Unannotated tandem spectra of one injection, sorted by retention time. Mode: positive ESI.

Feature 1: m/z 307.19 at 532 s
81.070 [5]
95.086 [6]
105.070 [5]
107.086 [6]
109.065 [6]
109.101 [6]
119.085 [6]
121.101 [5]
123.080 [5]
133.101 [6]
135.081 [5]
145.101 [7]
159.117 [5]
161.097 [5]
171.117 [5]
173.096 [5]
173.133 [5]
187.112 [6]
205.123 [5]
215.108 [6]
229.123 [6]
229.159 [5]
231.138 [4]
247.132 [6]
275.131 [7]
275.160 [7]
289.180 [10]
307.188 [100]

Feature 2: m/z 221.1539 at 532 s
81.070 [9]
83.049 [10]
91.054 [9]
93.070 [12]
95.049 [100]
95.086 [18]
105.070 [20]
107.086 [16]
119.086 [24]
121.065 [11]
121.101 [12]
123.081 [8]
133.101 [17]
135.117 [12]
143.086 [13]
145.101 [14]
147.081 [12]
147.117 [17]
159.117 [13]
161.096 [24]
161.133 [19]
163.112 [12]
175.112 [9]
175.148 [16]
179.107 [8]
185.133 [18]
203.143 [40]
221.154 [72]

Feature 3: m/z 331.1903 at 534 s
81.070 [17]
93.070 [14]
95.086 [18]
105.070 [15]
107.086 [21]
119.086 [17]
121.101 [13]
135.081 [15]
145.102 [16]
157.101 [22]
161.096 [14]
171.117 [15]
183.117 [14]
197.097 [14]
197.133 [13]
211.112 [17]
211.148 [13]
229.123 [13]
253.123 [15]
253.159 [20]
267.174 [15]
271.133 [17]
271.169 [20]
285.186 [22]
295.169 [17]
313.143 [13]
313.179 [46]
331.190 [100]

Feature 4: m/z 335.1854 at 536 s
81.070 [27]
95.086 [26]
105.070 [18]
107.086 [20]
109.065 [20]
109.101 [29]
119.086 [27]
121.102 [24]
123.080 [22]
133.101 [26]
145.101 [28]
147.117 [21]
157.101 [21]
159.117 [19]
161.096 [26]
171.117 [29]
173.097 [20]
173.134 [20]
201.128 [21]
229.122 [19]
243.138 [24]
257.153 [22]
261.148 [25]
299.164 [20]
303.159 [28]
317.174 [30]
317.211 [28]
335.184 [100]

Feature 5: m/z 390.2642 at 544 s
79.054 [8]
81.070 [6]
85.065 [4]
86.097 [100]
91.054 [6]
93.070 [15]
95.049 [6]
97.065 [18]
105.070 [9]
107.086 [12]
111.044 [5]
119.086 [7]
125.084 [5]
126.091 [7]
131.086 [5]
132.102 [70]
133.101 [5]
135.117 [7]
145.101 [16]
157.101 [5]
171.117 [4]
187.097 [11]
210.149 [11]
226.144 [42]
294.206 [26]
372.254 [11]
373.186 [10]
390.265 [45]

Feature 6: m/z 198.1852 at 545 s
81.070 [30]
83.086 [53]
85.065 [3]
86.060 [7]
86.096 [4]
93.070 [11]
95.086 [19]
97.065 [19]
97.101 [46]
100.076 [17]
107.086 [25]
109.101 [8]
111.081 [16]
111.117 [2]
114.091 [16]
120.090 [3]
121.101 [18]
123.117 [9]
125.096 [12]
128.107 [14]
135.117 [7]
136.120 [2]
139.112 [4]
142.123 [4]
151.978 [3]
163.148 [73]
181.159 [45]
198.185 [100]

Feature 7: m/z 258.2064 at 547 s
81.070 [8]
83.086 [6]
93.070 [3]
95.086 [6]
97.101 [5]
107.086 [7]
121.101 [6]
163.148 [19]
173.133 [8]
180.175 [20]
181.159 [10]
198.185 [4]
208.170 [4]
226.180 [100]

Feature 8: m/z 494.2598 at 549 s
83.049 [91]
87.044 [45]
101.060 [49]
105.055 [7]
105.070 [5]
109.101 [5]
115.075 [19]
119.071 [16]
121.101 [4]
133.086 [5]
133.102 [5]
145.101 [4]
155.070 [100]
169.086 [39]
173.081 [25]
187.097 [17]
191.092 [6]
201.112 [4]
205.107 [17]
219.121 [8]
241.108 [5]
255.122 [7]
259.117 [11]
273.133 [18]
291.145 [11]
305.158 [8]
391.195 [5]
447.346 [5]

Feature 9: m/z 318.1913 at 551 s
81.070 [4]
113.060 [100]
141.091 [8]
300.268 [4]

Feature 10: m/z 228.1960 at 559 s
79.054 [6]
81.070 [41]
83.086 [31]
85.065 [5]
91.054 [6]
93.070 [12]
95.085 [100]
97.065 [8]
97.101 [28]
105.070 [7]
107.085 [8]
109.101 [67]
111.080 [10]
111.117 [5]
119.085 [19]
121.101 [6]
123.080 [5]
123.117 [8]
133.101 [23]
135.117 [6]
137.096 [9]
147.117 [12]
149.132 [8]
151.148 [10]
175.148 [62]
193.158 [25]
211.169 [7]
228.195 [9]

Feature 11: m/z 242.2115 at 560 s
79.054 [3]
81.070 [15]
83.086 [10]
85.065 [1]
91.054 [3]
93.070 [8]
95.086 [25]
97.065 [3]
97.101 [5]
100.076 [2]
105.070 [4]
107.086 [5]
109.101 [16]
111.080 [3]
114.092 [1]
119.086 [7]
121.101 [2]
123.117 [2]
133.101 [8]
135.117 [1]
147.117 [5]
149.133 [3]
175.148 [14]
192.174 [4]
193.159 [5]
210.185 [29]
225.185 [11]
242.212 [100]

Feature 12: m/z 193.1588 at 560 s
79.054 [8]
81.070 [24]
83.049 [4]
83.086 [4]
85.065 [4]
91.054 [13]
93.070 [21]
95.086 [42]
97.065 [8]
99.080 [3]
105.070 [18]
107.086 [17]
109.065 [4]
109.101 [25]
111.081 [5]
119.049 [15]
119.086 [34]
120.053 [27]
121.101 [11]
123.080 [5]
133.101 [37]
135.117 [13]
137.096 [5]
147.117 [20]
149.133 [18]
175.112 [3]
175.148 [94]
193.159 [100]

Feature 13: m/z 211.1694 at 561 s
79.054 [10]
81.070 [50]
83.086 [34]
85.029 [44]
85.065 [8]
91.054 [14]
93.070 [22]
95.086 [100]
97.065 [14]
97.101 [24]
105.070 [17]
107.086 [18]
109.101 [56]
111.081 [11]
119.086 [32]
121.101 [13]
123.081 [11]
125.133 [8]
133.101 [31]
135.117 [18]
137.096 [15]
147.117 [16]
149.133 [12]
151.148 [24]
153.128 [11]
175.148 [62]
193.159 [29]
211.169 [91]

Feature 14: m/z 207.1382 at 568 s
79.055 [4]
85.065 [50]
91.054 [6]
93.070 [9]
95.049 [18]
95.086 [5]
105.070 [10]
107.086 [54]
109.065 [6]
111.081 [9]
119.086 [10]
121.101 [15]
123.080 [5]
123.117 [3]
131.086 [15]
133.101 [6]
137.096 [5]
145.101 [3]
147.081 [5]
147.117 [26]
149.096 [100]
149.132 [4]
161.096 [3]
161.133 [7]
165.128 [5]
171.117 [5]
189.128 [14]
207.138 [25]

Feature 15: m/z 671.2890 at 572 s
95.049 [1]
127.038 [1]
195.063 [13]
209.079 [18]
213.074 [5]
223.094 [4]
227.089 [6]
281.099 [12]
295.115 [26]
299.109 [3]
309.130 [10]
313.126 [9]
327.142 [2]
367.137 [4]
381.152 [16]
395.169 [8]
399.163 [8]
413.179 [6]
467.189 [9]
481.202 [5]
485.199 [3]
499.214 [4]
567.241 [7]
585.250 [6]
671.288 [100]

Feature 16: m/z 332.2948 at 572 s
114.128 [31]
219.175 [77]
314.283 [9]
332.294 [100]

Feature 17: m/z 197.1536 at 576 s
79.054 [1]
81.070 [4]
83.049 [3]
83.086 [4]
85.065 [1]
95.086 [10]
97.101 [4]
99.044 [1]
99.080 [1]
109.065 [4]
109.101 [4]
113.060 [1]
123.080 [14]
123.116 [1]
126.067 [2]
127.075 [10]
137.096 [1]
141.091 [4]
151.148 [5]
179.143 [1]
197.154 [100]

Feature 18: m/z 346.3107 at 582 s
81.070 [1]
83.086 [1]
87.044 [7]
88.076 [1]
91.054 [1]
93.070 [1]
95.086 [1]
100.112 [2]
107.086 [1]
109.102 [1]
114.128 [21]
119.085 [1]
121.101 [1]
123.117 [1]
135.081 [2]
146.118 [1]
149.096 [1]
163.112 [1]
177.128 [1]
191.107 [1]
233.190 [29]
265.144 [2]
265.179 [1]
284.295 [6]
286.179 [1]
328.298 [7]
346.311 [100]

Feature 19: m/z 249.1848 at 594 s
81.070 [4]
95.086 [8]
107.086 [9]
109.101 [4]
119.086 [5]
121.101 [7]
123.117 [3]
133.101 [11]
135.117 [3]
145.101 [3]
147.117 [12]
157.101 [4]
161.133 [8]
163.148 [15]
165.127 [7]
171.117 [7]
173.132 [11]
175.112 [3]
177.164 [7]
189.128 [3]
189.164 [11]
203.179 [13]
207.174 [9]
213.164 [36]
221.190 [7]
226.044 [3]
231.174 [23]
249.185 [100]

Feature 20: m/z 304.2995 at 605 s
91.054 [36]
212.237 [21]
304.299 [100]

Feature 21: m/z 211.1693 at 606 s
79.054 [3]
81.070 [19]
83.049 [4]
83.086 [25]
85.065 [6]
85.101 [14]
95.049 [8]
95.086 [85]
97.101 [24]
99.080 [5]
109.065 [16]
109.101 [74]
111.117 [6]
113.060 [9]
123.080 [48]
123.117 [31]
125.060 [7]
127.075 [23]
137.096 [17]
137.132 [3]
140.083 [3]
141.091 [23]
151.112 [3]
154.099 [4]
155.107 [7]
165.164 [36]
193.159 [3]
211.169 [100]

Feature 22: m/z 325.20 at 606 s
82.989 [5]
111.044 [5]
131.107 [40]
153.055 [8]
181.050 [5]
191.107 [5]
209.117 [100]
213.089 [15]
237.112 [97]
269.138 [22]
293.175 [9]

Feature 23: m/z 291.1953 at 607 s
233.154 [4]
249.185 [100]
291.197 [35]

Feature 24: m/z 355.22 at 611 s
113.000 [100]
131.107 [78]
153.031 [7]
243.099 [27]

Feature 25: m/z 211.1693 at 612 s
79.054 [4]
81.070 [25]
83.086 [28]
85.065 [7]
85.101 [20]
95.049 [9]
95.086 [46]
97.101 [17]
98.984 [7]
109.065 [20]
109.101 [63]
111.117 [4]
113.060 [9]
119.086 [3]
123.081 [17]
123.117 [28]
127.076 [41]
135.117 [4]
137.096 [10]
137.132 [4]
141.091 [8]
151.112 [4]
151.148 [4]
155.107 [5]
165.164 [28]
169.101 [4]
193.159 [5]
211.169 [100]

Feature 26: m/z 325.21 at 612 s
81.070 [4]
82.989 [10]
95.085 [4]
109.101 [4]
131.107 [100]
213.089 [36]

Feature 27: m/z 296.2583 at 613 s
79.054 [10]
81.070 [48]
83.086 [9]
93.070 [19]
95.086 [53]
97.065 [7]
107.086 [20]
109.101 [49]
119.086 [18]
121.101 [22]
123.117 [21]
127.112 [68]
131.086 [8]
133.101 [10]
135.117 [35]
137.096 [8]
137.133 [9]
139.112 [11]
147.117 [8]
149.133 [11]
153.128 [15]
159.117 [7]
161.133 [9]
169.123 [29]
173.133 [7]
243.211 [14]
261.222 [27]
279.232 [100]

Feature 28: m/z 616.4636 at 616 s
85.101 [17]
87.044 [7]
89.060 [100]
117.091 [5]
131.070 [3]
133.086 [67]
141.164 [4]
177.112 [21]
221.138 [4]
459.280 [6]
599.436 [4]

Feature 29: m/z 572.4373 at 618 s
85.101 [19]
87.044 [7]
89.060 [100]
117.091 [5]
133.086 [63]
141.164 [4]
177.112 [20]
221.138 [5]
273.243 [3]
415.254 [8]
555.411 [6]

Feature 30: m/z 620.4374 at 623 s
81.070 [5]
87.044 [27]
89.060 [100]
93.070 [10]
95.086 [6]
107.085 [11]
119.086 [6]
121.065 [34]
125.096 [5]
131.070 [12]
133.086 [87]
147.081 [17]
149.097 [5]
165.091 [19]
175.096 [5]
177.112 [21]
177.127 [5]
209.118 [11]
217.123 [10]
233.190 [30]
277.217 [52]
321.243 [11]
330.317 [5]
340.301 [6]
342.314 [10]
491.284 [5]
603.411 [27]
620.443 [5]

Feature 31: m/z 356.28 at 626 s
89.060 [27]
93.070 [7]
121.065 [62]
133.086 [17]
139.075 [6]
147.080 [3]
165.091 [51]
209.117 [4]
227.128 [100]

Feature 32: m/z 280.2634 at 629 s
79.054 [12]
81.070 [89]
83.086 [52]
91.054 [14]
93.070 [25]
95.086 [100]
97.065 [14]
97.101 [39]
100.076 [17]
105.070 [18]
107.086 [23]
109.101 [69]
114.091 [18]
119.086 [28]
121.101 [31]
123.117 [35]
133.101 [36]
135.117 [21]
137.133 [15]
147.117 [26]
149.133 [18]
161.133 [23]
163.148 [17]
175.148 [17]
179.180 [13]
245.226 [60]
263.237 [58]
280.263 [35]

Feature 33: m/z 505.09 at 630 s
91.057 [43]
149.045 [10]
167.056 [31]
176.993 [4]
195.003 [11]
311.259 [4]
400.984 [10]
402.964 [15]
418.995 [100]

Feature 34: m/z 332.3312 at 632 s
91.054 [34]
240.269 [22]
332.331 [100]

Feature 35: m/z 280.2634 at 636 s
81.070 [91]
83.086 [52]
91.054 [15]
93.070 [23]
95.086 [100]
97.065 [12]
97.101 [40]
100.076 [17]
105.070 [17]
107.086 [22]
109.101 [69]
114.091 [17]
119.086 [25]
121.101 [28]
123.117 [33]
133.101 [36]
135.117 [22]
137.133 [14]
147.117 [28]
149.133 [18]
161.133 [24]
163.148 [17]
165.164 [13]
175.148 [17]
179.179 [12]
245.226 [65]
263.237 [59]
280.263 [38]

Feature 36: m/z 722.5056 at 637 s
85.101 [20]
87.044 [24]
89.060 [100]
121.065 [15]
131.070 [10]
133.086 [68]
135.081 [4]
147.080 [10]
149.096 [8]
163.112 [4]
165.091 [9]
175.097 [6]
177.112 [20]
191.107 [4]
247.206 [24]
273.221 [4]
291.232 [33]
335.258 [6]
447.348 [4]
705.479 [6]
722.510 [5]

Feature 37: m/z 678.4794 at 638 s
85.101 [21]
87.044 [22]
89.060 [100]
121.065 [17]
131.070 [9]
133.086 [70]
135.080 [4]
147.081 [10]
149.096 [7]
163.112 [4]
165.091 [10]
175.097 [5]
177.112 [20]
191.107 [3]
209.118 [4]
247.206 [24]
273.222 [4]
291.232 [35]
335.258 [6]
447.347 [3]
661.453 [7]
678.483 [4]

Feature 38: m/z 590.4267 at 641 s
85.101 [21]
87.044 [14]
89.060 [100]
93.070 [3]
121.065 [25]
131.070 [5]
133.086 [73]
135.081 [4]
147.081 [11]
149.096 [8]
163.112 [4]
165.091 [18]
177.112 [21]
191.107 [3]
209.117 [7]
221.138 [4]
247.206 [24]
273.221 [3]
291.232 [40]
335.258 [7]
447.258 [9]
573.400 [14]
590.431 [3]

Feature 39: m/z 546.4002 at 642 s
85.101 [22]
87.044 [10]
89.060 [100]
93.070 [4]
121.065 [39]
131.070 [4]
133.086 [76]
135.081 [5]
147.081 [13]
149.096 [9]
163.112 [6]
165.091 [28]
177.112 [22]
191.107 [3]
209.117 [13]
221.139 [3]
247.206 [27]
291.232 [39]
315.180 [4]
335.258 [8]
403.233 [21]
447.347 [3]
529.374 [21]

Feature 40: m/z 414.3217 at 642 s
85.101 [23]
89.060 [51]
93.070 [9]
121.065 [72]
133.086 [27]
147.081 [6]
165.091 [47]
177.112 [7]
183.102 [5]
209.117 [13]
247.206 [6]
271.154 [100]
291.232 [5]
397.295 [7]

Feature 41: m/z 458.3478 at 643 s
85.101 [24]
87.044 [4]
89.060 [87]
93.070 [8]
121.065 [79]
133.086 [71]
135.081 [4]
147.081 [11]
149.096 [6]
163.112 [4]
165.091 [54]
177.112 [11]
209.117 [22]
227.128 [6]
247.206 [20]
271.153 [4]
291.232 [25]
315.180 [100]
441.321 [26]
447.347 [3]

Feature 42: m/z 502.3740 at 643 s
85.101 [21]
87.044 [6]
89.060 [100]
91.054 [3]
93.070 [8]
119.049 [3]
121.065 [58]
133.086 [70]
135.081 [9]
147.081 [14]
149.096 [11]
163.112 [7]
165.091 [42]
177.112 [19]
191.106 [3]
209.117 [16]
247.206 [21]
271.153 [5]
291.232 [38]
315.181 [3]
335.259 [4]
359.207 [50]
447.347 [4]
485.348 [25]

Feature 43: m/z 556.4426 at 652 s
85.101 [16]
87.044 [5]
89.060 [100]
97.101 [5]
99.117 [3]
107.070 [3]
111.117 [3]
117.091 [9]
131.070 [5]
133.086 [57]
177.112 [20]
213.222 [3]
221.139 [3]
257.247 [9]
301.273 [6]
371.228 [6]
447.348 [3]
539.415 [10]

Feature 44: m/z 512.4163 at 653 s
85.101 [17]
87.044 [3]
89.060 [100]
97.101 [4]
99.117 [3]
111.117 [3]
117.091 [6]
133.086 [60]
177.112 [19]
213.222 [3]
257.248 [9]
301.273 [5]
327.202 [10]
495.390 [15]

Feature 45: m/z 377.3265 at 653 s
85.101 [46]
89.060 [100]
95.086 [4]
97.101 [3]
107.070 [7]
133.086 [47]
151.097 [8]
177.113 [11]
195.123 [50]
345.255 [8]

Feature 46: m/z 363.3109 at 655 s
85.101 [17]
89.060 [100]
107.070 [7]
133.086 [38]
151.097 [6]
177.112 [6]
195.123 [20]

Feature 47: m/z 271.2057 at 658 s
109.101 [3]
159.080 [2]
159.117 [3]
173.095 [1]
175.112 [2]
187.112 [31]
201.127 [3]
215.143 [8]
229.159 [3]
243.174 [2]
253.195 [2]
271.205 [100]

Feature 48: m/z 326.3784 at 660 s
163.112 [1]
186.222 [6]
233.190 [22]
308.237 [1]
326.378 [100]

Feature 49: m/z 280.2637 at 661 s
79.054 [14]
81.070 [99]
83.086 [62]
91.054 [16]
93.070 [26]
95.086 [100]
97.065 [16]
97.101 [37]
100.076 [18]
105.070 [15]
107.085 [25]
109.101 [73]
114.092 [22]
119.086 [24]
121.101 [34]
123.117 [40]
133.101 [35]
135.117 [24]
137.132 [19]
147.117 [24]
149.133 [22]
161.133 [24]
163.148 [19]
175.148 [18]
179.179 [16]
245.227 [65]
263.237 [73]
280.262 [73]

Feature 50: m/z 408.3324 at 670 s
85.102 [10]
89.060 [18]
117.055 [100]
133.086 [5]
163.097 [7]
195.123 [5]
223.118 [14]

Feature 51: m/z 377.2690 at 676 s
81.070 [3]
83.086 [4]
85.065 [20]
93.070 [6]
95.086 [11]
97.065 [3]
107.086 [13]
121.101 [5]
123.080 [3]
133.102 [3]
135.117 [35]
145.101 [4]
153.128 [18]
163.112 [5]
165.126 [3]
177.127 [5]
191.107 [56]
203.143 [5]
231.159 [25]
261.185 [100]
317.248 [10]
336.244 [11]
345.244 [56]
368.868 [3]
377.266 [18]

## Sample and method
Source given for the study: environmental samples
MS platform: Q Exactive
Preparation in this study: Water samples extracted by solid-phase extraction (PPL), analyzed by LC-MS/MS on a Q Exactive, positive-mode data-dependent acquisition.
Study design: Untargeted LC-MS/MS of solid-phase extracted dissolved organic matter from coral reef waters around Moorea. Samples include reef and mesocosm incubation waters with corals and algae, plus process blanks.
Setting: coral reef, Moorea
Material: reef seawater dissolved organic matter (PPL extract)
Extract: solid-phase extraction (PPL)
Study: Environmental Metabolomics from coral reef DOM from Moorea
